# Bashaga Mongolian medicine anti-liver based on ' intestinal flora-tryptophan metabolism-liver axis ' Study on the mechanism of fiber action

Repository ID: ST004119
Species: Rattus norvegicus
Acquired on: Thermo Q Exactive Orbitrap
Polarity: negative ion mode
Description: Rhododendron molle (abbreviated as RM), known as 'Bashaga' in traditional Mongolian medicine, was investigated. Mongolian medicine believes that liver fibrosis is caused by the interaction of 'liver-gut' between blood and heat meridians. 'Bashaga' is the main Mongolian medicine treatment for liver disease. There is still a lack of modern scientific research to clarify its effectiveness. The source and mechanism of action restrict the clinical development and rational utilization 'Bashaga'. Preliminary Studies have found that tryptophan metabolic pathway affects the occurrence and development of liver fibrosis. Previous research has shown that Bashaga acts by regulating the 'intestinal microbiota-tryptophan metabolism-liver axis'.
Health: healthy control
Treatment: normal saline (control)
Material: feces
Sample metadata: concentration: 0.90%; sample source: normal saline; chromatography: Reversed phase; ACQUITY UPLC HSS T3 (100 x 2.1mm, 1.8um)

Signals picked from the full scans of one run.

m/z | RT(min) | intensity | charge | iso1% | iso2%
331.0134 | 2.82 | 5.3e4 | - | - | -
362.8757 | 2.82 | 5.2e4 | - | - | -
367.1062 | 2.82 | 5.0e4 | - | - | -
146.9602 | 2.82 | 4.1e4 | - | - | -
305.9713 | 2.85 | 3.4e5 | - | - | -
293.0705 | 2.85 | 2.7e5 | - | - | -
201.0223 | 2.85 | 2.3e5 | - | - | -
240.0513 | 2.85 | 2.1e5 | - | - | -
205.0614 | 2.85 | 1.9e5 | - | - | -
261.0077 | 2.85 | 1.8e5 | - | - | -
166.0502 | 2.85 | 1.7e5 | - | - | -
343.0606 | 2.85 | 1.7e5 | - | - | -
395.1712 | 2.85 | 1.6e5 | 1 | 30 | -
293.1511 | 2.85 | 1.6e5 | - | - | -
269.0783 | 2.85 | 1.5e5 | - | - | -
319.1401 | 2.85 | 1.3e5 | - | - | -
290.0709 | 2.85 | 8.2e4 | - | - | -
246.0442 | 2.85 | 7.9e4 | - | - | -
291.0549 | 2.85 | 7.4e4 | - | - | -
443.2286 | 2.85 | 6.5e4 | - | - | -
251.1038 | 2.85 | 6.4e4 | - | - | -
222.0768 | 2.85 | 6.4e4 | - | - | -
122.0600 | 2.85 | 6.4e4 | - | - | -
328.1881 | 2.85 | 5.9e4 | - | - | -
322.1412 | 2.85 | 4.8e4 | - | - | -
267.0912 | 2.89 | 4.2e5 | - | - | -
228.0334 | 2.89 | 4.2e5 | - | - | -
311.1252 | 2.89 | 3.4e5 | - | - | -
365.1364 | 2.89 | 2.0e5 | - | - | -
285.0553 | 2.89 | 1.6e5 | - | - | -
184.0431 | 2.89 | 1.2e5 | - | - | -
397.2234 | 2.89 | 9.2e4 | - | - | -
265.1196 | 2.89 | 8.3e4 | - | - | -
218.1111 | 2.89 | 8.3e4 | - | - | -
310.0936 | 2.89 | 6.3e4 | - | - | -
287.0597 | 2.89 | 6.3e4 | - | - | -
364.1883 | 2.89 | 4.6e4 | - | - | -
115.0389 | 2.92 | 4.2e5 | - | - | -
254.0671 | 2.92 | 3.5e5 | - | - | -
187.0606 | 2.92 | 3.1e5 | - | - | -
297.0661 | 2.92 | 2.7e5 | - | - | -
216.0874 | 2.92 | 2.6e5 | - | - | -
198.0767 | 2.92 | 2.1e5 | - | - | -
283.0939 | 2.92 | 1.8e5 | - | - | -
210.0404 | 2.92 | 1.3e5 | - | - | -
356.0470 | 2.92 | 1.3e5 | - | - | -
309.1460 | 2.92 | 1.3e5 | - | - | -
174.0223 | 2.92 | 1.3e5 | - | - | -
227.0560 | 2.92 | 1.2e5 | - | - | -
229.0715 | 2.92 | 1.2e5 | - | - | -
326.2087 | 2.92 | 1.2e5 | - | - | -
242.1033 | 2.92 | 1.1e5 | - | - | -
179.0343 | 2.92 | 1.0e5 | - | - | -
228.0875 | 2.92 | 9.7e4 | - | - | -
519.1440 | 2.92 | 9.4e4 | - | - | -
225.0765 | 2.92 | 9.4e4 | - | - | -
258.0444 | 2.92 | 9.4e4 | - | - | -
361.1620 | 2.92 | 9.1e4 | - | - | -
327.1111 | 2.92 | 9.1e4 | - | - | -
181.0711 | 2.92 | 9.1e4 | - | - | -
393.1205 | 2.92 | 8.4e4 | - | - | -
335.1260 | 2.92 | 6.8e4 | - | - | -
169.0498 | 2.92 | 5.9e4 | - | - | -
284.0839 | 2.92 | 5.9e4 | - | - | -
395.0443 | 2.92 | 5.2e4 | - | - | -
349.1871 | 2.92 | 5.1e4 | - | - | -
383.0920 | 2.96 | 4.0e5 | 1 | 19 | -
341.0627 | 2.96 | 3.7e5 | - | - | -
263.0676 | 2.96 | 3.1e5 | - | - | -
203.0921 | 2.96 | 3.0e5 | - | - | -
175.0969 | 2.96 | 2.8e5 | - | - | -
230.9968 | 2.96 | 2.4e5 | - | - | -
295.1665 | 2.96 | 1.9e5 | - | - | -
332.0781 | 2.96 | 1.5e5 | - | - | -
350.0885 | 2.96 | 1.1e5 | - | - | -
316.1878 | 2.96 | 9.3e4 | - | - | -
352.1043 | 2.96 | 9.1e4 | - | - | -
224.0198 | 2.96 | 8.5e4 | - | - | -
287.1251 | 2.96 | 7.8e4 | - | - | -
327.1201 | 2.96 | 7.6e4 | - | - | -
146.9650 | 2.96 | 7.5e4 | - | - | -
185.0814 | 2.96 | 6.6e4 | - | - | -
211.0607 | 2.96 | 6.4e4 | - | - | -
486.2569 | 2.96 | 5.8e4 | - | - | -
264.0877 | 2.99 | 1.9e5 | - | - | -
277.1226 | 2.99 | 1.9e5 | - | - | -
261.1246 | 2.99 | 1.4e5 | - | - | -
348.1233 | 2.99 | 1.3e5 | - | - | -
300.1929 | 2.99 | 9.4e4 | - | - | -
155.8647 | 2.99 | 7.6e4 | - | - | -
243.8993 | 2.99 | 7.0e4 | - | - | -
271.0826 | 2.99 | 5.6e4 | - | - | -
403.0701 | 2.99 | 4.9e4 | - | - | -
243.1713 | 3.03 | 4.2e5 | - | - | -
226.1081 | 3.03 | 3.5e5 | - | - | -
536.2071 | 3.03 | 2.7e5 | - | - | -
472.2771 | 3.03 | 1.5e5 | - | - | -
269.1031 | 3.03 | 1.4e5 | - | - | -
325.1848 | 3.03 | 1.3e5 | - | - | -
167.0341 | 3.03 | 8.3e4 | - | - | -
227.1035 | 3.03 | 7.6e4 | - | - | -
257.0778 | 3.03 | 6.3e4 | - | - | -
136.0394 | 3.03 | 5.1e4 | - | - | -
267.0988 | 3.03 | 5.0e4 | - | - | -
425.1028 | 3.06 | 4.2e5 | - | - | -
281.0702 | 3.06 | 3.4e5 | - | - | -
279.0907 | 3.06 | 3.1e5 | - | - | -
461.1856 | 3.06 | 2.9e5 | - | - | -
469.0809 | 3.06 | 2.8e5 | - | - | -
277.0752 | 3.06 | 2.7e5 | - | - | -
325.0534 | 3.06 | 2.6e5 | - | - | -
363.1113 | 3.06 | 2.3e5 | - | - | -
259.0723 | 3.06 | 2.2e5 | - | - | -
325.0863 | 3.06 | 2.1e5 | - | - | -
322.1297 | 3.06 | 2.1e5 | - | - | -
665.2829 | 3.06 | 2.1e5 | - | - | -
245.1029 | 3.06 | 2.1e5 | - | - | -
349.0962 | 3.06 | 2.0e5 | - | - | -
325.0960 | 3.06 | 1.8e5 | - | - | -
189.1126 | 3.06 | 1.8e5 | - | - | -
409.2811 | 3.06 | 1.8e5 | - | - | -
194.0452 | 3.06 | 1.7e5 | - | - | -
347.0806 | 3.06 | 1.6e5 | - | - | -
295.0493 | 3.06 | 1.5e5 | - | - | -
262.0358 | 3.06 | 1.4e5 | - | - | -
330.0656 | 3.06 | 1.4e5 | - | - | -
209.0923 | 3.06 | 1.4e5 | - | - | -
433.1143 | 3.06 | 1.3e5 | - | - | -
148.0395 | 3.06 | 1.3e5 | - | - | -
330.0476 | 3.06 | 1.3e5 | - | - | -
311.1166 | 3.06 | 1.2e5 | - | - | -
335.2074 | 3.06 | 8.4e4 | - | - | -
317.0701 | 3.06 | 6.9e4 | - | - | -
113.9251 | 3.06 | 6.8e4 | - | - | -
175.0604 | 3.10 | 4.6e5 | - | - | -
301.1295 | 3.10 | 4.6e5 | - | - | -
161.0472 | 3.10 | 4.6e5 | - | - | -
136.8906 | 3.10 | 4.5e5 | - | - | -
235.0645 | 3.10 | 4.5e5 | - | - | -
303.9766 | 3.10 | 4.1e5 | - | - | -
350.9684 | 3.10 | 4.1e5 | - | - | -
248.0561 | 3.10 | 3.6e5 | - | - | -
291.0911 | 3.10 | 3.4e5 | - | - | -
149.0268 | 3.10 | 3.2e5 | - | - | -
337.0391 | 3.10 | 3.2e5 | - | - | -
201.0763 | 3.10 | 3.1e5 | - | - | -
305.0701 | 3.10 | 3.0e5 | - | - | -
296.6168 | 3.10 | 2.7e5 | 2 | 48 | -
295.0856 | 3.10 | 2.7e5 | - | - | -
308.0778 | 3.10 | 2.6e5 | - | - | -
291.0235 | 3.10 | 2.5e5 | - | - | -
435.2057 | 3.10 | 2.4e5 | - | - | -
274.0334 | 3.10 | 2.4e5 | - | - | -
339.1117 | 3.10 | 2.3e5 | - | - | -
445.1539 | 3.10 | 2.2e5 | - | - | -
299.0706 | 3.10 | 2.2e5 | - | - | -
447.1690 | 3.10 | 2.1e5 | - | - | -
315.0901 | 3.10 | 2.1e5 | - | - | -
194.9052 | 3.10 | 2.0e5 | - | - | -
118.9257 | 3.10 | 1.9e5 | - | - | -
331.0857 | 3.10 | 1.9e5 | - | - | -
335.0807 | 3.10 | 1.8e5 | - | - | -
391.1180 | 3.10 | 1.6e5 | - | - | -
238.0177 | 3.10 | 1.5e5 | - | - | -
261.0881 | 3.10 | 1.3e5 | - | - | -
557.1407 | 3.10 | 1.3e5 | - | - | -
268.0827 | 3.10 | 1.2e5 | - | - | -
314.2088 | 3.10 | 1.1e5 | - | - | -
330.2034 | 3.10 | 1.1e5 | - | - | -
165.0548 | 3.10 | 1.1e5 | - | - | -
333.0652 | 3.10 | 1.0e5 | - | - | -
295.1300 | 3.10 | 7.7e4 | - | - | -
342.0654 | 3.10 | 7.3e4 | - | - | -
261.0804 | 3.10 | 7.2e4 | - | - | -
303.0550 | 3.10 | 5.7e4 | - | - | -
368.8843 | 3.13 | 2.3e5 | - | - | -
366.8875 | 3.13 | 2.2e5 | - | - | -
277.1558 | 3.13 | 1.8e5 | - | - | -
324.9453 | 3.13 | 1.8e5 | - | - | -
135.8937 | 3.13 | 1.8e5 | - | - | -
294.0987 | 3.13 | 1.7e5 | - | - | -
394.1143 | 3.13 | 1.7e5 | - | - | -
681.2772 | 3.13 | 1.4e5 | - | - | -
380.1803 | 3.13 | 1.4e5 | - | - | -
233.0485 | 3.13 | 1.4e5 | - | - | -
196.0609 | 3.13 | 1.2e5 | - | - | -
651.2667 | 3.13 | 1.1e5 | - | - | -
260.0600 | 3.13 | 9.4e4 | - | - | -
361.1416 | 3.21 | 4.4e5 | - | - | -
179.0706 | 3.21 | 2.8e5 | - | - | -
180.0295 | 3.21 | 2.1e5 | - | - | -
240.0876 | 3.21 | 1.8e5 | - | - | -
417.1586 | 3.21 | 1.8e5 | - | - | -
327.1452 | 3.21 | 1.8e5 | - | - | -
431.0440 | 3.21 | 1.7e5 | - | - | -
544.2586 | 3.21 | 1.6e5 | - | - | -
337.0962 | 3.21 | 1.4e5 | - | - | -
239.0595 | 3.21 | 1.3e5 | - | - | -
299.1139 | 3.21 | 1.0e5 | - | - | -
419.0994 | 3.21 | 8.2e4 | - | - | -
318.1091 | 3.21 | 8.0e4 | - | - | -
391.1981 | 3.21 | 7.7e4 | - | - | -
238.1084 | 3.21 | 7.5e4 | - | - | -
391.1058 | 3.21 | 7.2e4 | - | - | -
323.0808 | 3.24 | 4.2e5 | - | - | -
637.2875 | 3.24 | 4.1e5 | - | - | -
427.2337 | 3.24 | 3.6e5 | - | - | -
241.0717 | 3.24 | 3.5e5 | - | - | -
329.0700 | 3.24 | 3.3e5 | - | - | -
209.0849 | 3.24 | 3.1e5 | - | - | -
295.1222 | 3.24 | 2.7e5 | - | - | -
135.0441 | 3.24 | 2.7e5 | - | - | -
289.1117 | 3.24 | 2.7e5 | - | - | -
323.1171 | 3.24 | 2.6e5 | - | - | -
367.1763 | 3.24 | 2.0e5 | - | - | -
123.0440 | 3.24 | 2.0e5 | - | - | -
486.2532 | 3.24 | 1.9e5 | - | - | -
247.1186 | 3.24 | 1.7e5 | - | - | -
254.0129 | 3.24 | 1.7e5 | - | - | -
291.1816 | 3.24 | 1.6e5 | - | - | -
215.1284 | 3.24 | 1.6e5 | - | - | -
213.0765 | 3.24 | 1.5e5 | - | - | -
464.2763 | 3.24 | 1.4e5 | - | - | -
319.1303 | 3.24 | 1.2e5 | - | - | -
224.0561 | 3.24 | 1.1e5 | - | - | -
197.0814 | 3.24 | 7.8e4 | - | - | -
459.1326 | 3.24 | 7.6e4 | - | - | -
268.1196 | 3.24 | 7.6e4 | - | - | -
219.0694 | 3.24 | 7.6e4 | - | - | -
435.1312 | 3.24 | 6.4e4 | - | - | -
221.0850 | 3.27 | 4.5e5 | - | - | -
253.1081 | 3.27 | 4.2e5 | - | - | -
424.2193 | 3.27 | 4.1e5 | - | - | -
203.1284 | 3.27 | 3.8e5 | - | - | -
265.0755 | 3.27 | 3.7e5 | - | - | -
473.3236 | 3.27 | 3.2e5 | - | - | -
377.2183 | 3.27 | 3.1e5 | - | - | -
317.1606 | 3.27 | 2.7e5 | - | - | -
275.0599 | 3.27 | 2.6e5 | - | - | -
373.0957 | 3.27 | 2.5e5 | - | - | -
262.0719 | 3.27 | 2.3e5 | - | - | -
153.8676 | 3.27 | 2.1e5 | - | - | -
261.1708 | 3.27 | 2.1e5 | - | - | -
461.1490 | 3.27 | 2.0e5 | - | - | -
283.0861 | 3.27 | 2.0e5 | - | - | -
631.2415 | 3.27 | 2.0e5 | - | - | -
362.1456 | 3.27 | 1.8e5 | - | - | -
315.1448 | 3.27 | 1.7e5 | - | - | -
151.0755 | 3.27 | 1.6e5 | - | - | -
365.1620 | 3.27 | 1.5e5 | - | - | -
303.1814 | 3.27 | 1.4e5 | - | - | -
155.8647 | 3.27 | 1.2e5 | - | - | -
633.2559 | 3.27 | 1.1e5 | - | - | -
244.0647 | 3.27 | 1.1e5 | - | - | -
415.1427 | 3.27 | 1.0e5 | - | - | -
439.1642 | 3.27 | 1.0e5 | - | - | -
252.0877 | 3.27 | 8.7e4 | - | - | -
347.1714 | 3.27 | 8.4e4 | - | - | -
333.1921 | 3.31 | 3.9e5 | - | - | -
671.2761 | 3.31 | 3.7e5 | - | - | -
591.2825 | 3.31 | 3.0e5 | - | - | -
239.0921 | 3.31 | 2.4e5 | - | - | -
482.2871 | 3.31 | 2.3e5 | - | - | -
196.0067 | 3.31 | 1.9e5 | - | - | -
254.1034 | 3.31 | 1.8e5 | - | - | -
151.0391 | 3.31 | 1.6e5 | - | - | -
353.0339 | 3.31 | 1.4e5 | - | - | -
331.1400 | 3.31 | 8.0e4 | - | - | -
479.1493 | 3.34 | 3.6e5 | - | - | -
319.2126 | 3.34 | 3.6e5 | - | - | -
275.1501 | 3.34 | 3.2e5 | - | - | -
181.0134 | 3.34 | 1.6e5 | - | - | -
252.0334 | 3.34 | 1.5e5 | - | - | -
545.3336 | 3.34 | 1.3e5 | - | - | -
419.1378 | 3.34 | 1.2e5 | - | - | -
399.0836 | 3.38 | 4.1e5 | - | - | -
349.1325 | 3.38 | 3.5e5 | - | - | -
281.0702 | 3.38 | 2.7e5 | - | - | -
417.1955 | 3.38 | 2.3e5 | - | - | -
393.2862 | 3.38 | 1.8e5 | - | - | -
323.1616 | 3.38 | 1.7e5 | - | - | -
552.3260 | 3.38 | 1.6e5 | - | - | -
463.1644 | 3.38 | 1.6e5 | - | - | -
364.1616 | 3.41 | 4.1e5 | - | - | -
431.1744 | 3.41 | 3.8e5 | 1 | 34 | -
369.2283 | 3.41 | 3.8e5 | - | - | -
211.0971 | 3.41 | 3.7e5 | - | - | -
313.1659 | 3.41 | 3.7e5 | - | - | -
423.2964 | 3.41 | 3.3e5 | - | - | -
375.2025 | 3.41 | 2.8e5 | - | - | -
323.1479 | 3.41 | 2.7e5 | - | - | -
407.2655 | 3.41 | 2.6e5 | - | - | -
339.0943 | 3.41 | 2.5e5 | - | - | -
329.1606 | 3.41 | 2.2e5 | - | - | -
401.1272 | 3.41 | 2.1e5 | - | - | -
543.3179 | 3.41 | 1.9e5 | - | - | -
359.1166 | 3.41 | 1.9e5 | - | - | -
541.3024 | 3.41 | 1.8e5 | - | - | -
470.2599 | 3.41 | 1.7e5 | - | - | -
435.2602 | 3.41 | 1.6e5 | - | - | -
115.0752 | 3.41 | 1.5e5 | - | - | -
419.2287 | 3.41 | 1.4e5 | - | - | -
515.3229 | 3.41 | 1.2e5 | - | - | -
415.2340 | 3.41 | 1.0e5 | - | - | -
361.1323 | 3.45 | 3.5e5 | - | - | -
347.1167 | 3.45 | 3.4e5 | - | - | -
429.1588 | 3.45 | 3.4e5 | - | - | -
530.2540 | 3.45 | 2.8e5 | - | - | -
513.3073 | 3.45 | 2.2e5 | - | - | -
649.2896 | 3.45 | 2.0e5 | - | - | -
263.0961 | 3.45 | 2.0e5 | - | - | -
449.1852 | 3.45 | 2.0e5 | - | - | -
417.2131 | 3.45 | 1.9e5 | - | - | -
631.2770 | 3.45 | 1.7e5 | - | - | -
425.2185 | 3.45 | 1.7e5 | - | - | -
217.1441 | 3.45 | 1.5e5 | - | - | -
473.1854 | 3.45 | 1.5e5 | - | - | -
272.1587 | 3.45 | 1.5e5 | - | - | -
499.2010 | 3.45 | 1.3e5 | - | - | -
455.2652 | 3.45 | 1.1e5 | - | - | -
415.1971 | 3.45 | 1.1e5 | - | - | -
421.2812 | 3.45 | 1.1e5 | - | - | -
450.2975 | 3.48 | 4.5e5 | - | - | -
419.2112 | 3.48 | 3.9e5 | - | - | -
248.0927 | 3.48 | 3.3e5 | - | - | -
347.2078 | 3.48 | 2.6e5 | - | - | -
171.1018 | 3.48 | 2.4e5 | - | - | -
401.1634 | 3.48 | 2.2e5 | - | - | -
267.0910 | 3.48 | 2.2e5 | - | - | -
511.2910 | 3.48 | 2.0e5 | - | - | -
529.2476 | 3.48 | 1.3e5 | - | - | -
281.1031 | 3.48 | 1.2e5 | - | - | -
557.2417 | 3.48 | 8.4e4 | - | - | -
351.2178 | 3.52 | 4.1e5 | - | - | -
421.1533 | 3.52 | 4.1e5 | - | - | -
381.1589 | 3.52 | 4.0e5 | - | - | -
229.1079 | 3.52 | 4.0e5 | - | - | -
224.0924 | 3.52 | 3.9e5 | - | - | -
265.0752 | 3.52 | 3.7e5 | - | - | -
297.1342 | 3.52 | 3.5e5 | - | - | -
247.1549 | 3.52 | 3.2e5 | - | - | -
335.1171 | 3.52 | 3.1e5 | - | - | -
311.1500 | 3.52 | 3.1e5 | - | - | -
249.0802 | 3.52 | 3.0e5 | - | - | -
188.0346 | 3.52 | 2.9e5 | - | - | -
255.1237 | 3.52 | 2.4e5 | - | - | -
503.2324 | 3.52 | 2.4e5 | - | - | -
406.1623 | 3.52 | 2.3e5 | - | - | -
383.2440 | 3.52 | 2.1e5 | - | - | -
443.1383 | 3.52 | 2.0e5 | - | - | -
589.3034 | 3.52 | 2.0e5 | - | - | -
417.2498 | 3.52 | 1.8e5 | - | - | -
379.1427 | 3.52 | 1.8e5 | - | - | -
453.2161 | 3.52 | 1.8e5 | - | - | -
617.2993 | 3.52 | 1.8e5 | - | - | -
451.2004 | 3.52 | 1.8e5 | - | - | -
185.0812 | 3.52 | 1.8e5 | - | - | -
410.2400 | 3.52 | 1.7e5 | - | - | -
282.0856 | 3.52 | 1.7e5 | - | - | -
555.3172 | 3.52 | 1.6e5 | - | - | -
204.0296 | 3.52 | 1.5e5 | - | - | -
539.2862 | 3.52 | 1.5e5 | - | - | -
459.1679 | 3.52 | 1.5e5 | - | - | -
389.1826 | 3.52 | 1.4e5 | - | - | -
406.2082 | 3.52 | 1.4e5 | - | - | -
371.1712 | 3.52 | 1.4e5 | - | - | -
261.0802 | 3.52 | 1.3e5 | - | - | -
541.2476 | 3.52 | 1.3e5 | - | - | -
365.0803 | 3.52 | 1.3e5 | - | - | -
465.1796 | 3.52 | 1.0e5 | - | - | -
321.1820 | 3.56 | 4.6e5 | - | - | -
357.1919 | 3.56 | 4.1e5 | - | - | -
415.1796 | 3.56 | 4.0e5 | - | - | -
414.0807 | 3.56 | 3.5e5 | - | - | -
391.2706 | 3.56 | 3.3e5 | - | - | -
472.0097 | 3.56 | 3.0e5 | - | - | -
430.2808 | 3.56 | 2.4e5 | - | - | -
197.0811 | 3.56 | 2.3e5 | - | - | -
403.1428 | 3.56 | 2.3e5 | - | - | -
489.2704 | 3.56 | 2.0e5 | - | - | -
435.2389 | 3.56 | 1.7e5 | - | - | -
341.1603 | 3.56 | 1.7e5 | - | - | -
559.2578 | 3.56 | 1.6e5 | - | - | -
527.2682 | 3.56 | 1.0e5 | - | - | -
147.0441 | 3.59 | 4.7e5 | - | - | -
337.1326 | 3.59 | 4.3e5 | - | - | -
437.2541 | 3.59 | 4.1e5 | - | - | -
621.2935 | 3.59 | 3.5e5 | - | - | -
355.1764 | 3.59 | 3.0e5 | - | - | -
163.0391 | 3.59 | 2.8e5 | - | - | -
433.1899 | 3.59 | 2.7e5 | - | - | -
261.1131 | 3.59 | 2.3e5 | - | - | -
523.2915 | 3.59 | 2.1e5 | - | - | -
498.3156 | 3.59 | 2.1e5 | - | - | -
437.2211 | 3.59 | 2.0e5 | - | - | -
289.1115 | 3.59 | 1.9e5 | - | - | -
541.3387 | 3.59 | 1.9e5 | - | - | -
325.1315 | 3.59 | 1.8e5 | - | - | -
377.1629 | 3.59 | 1.5e5 | - | - | -
519.2960 | 3.59 | 1.4e5 | - | - | -
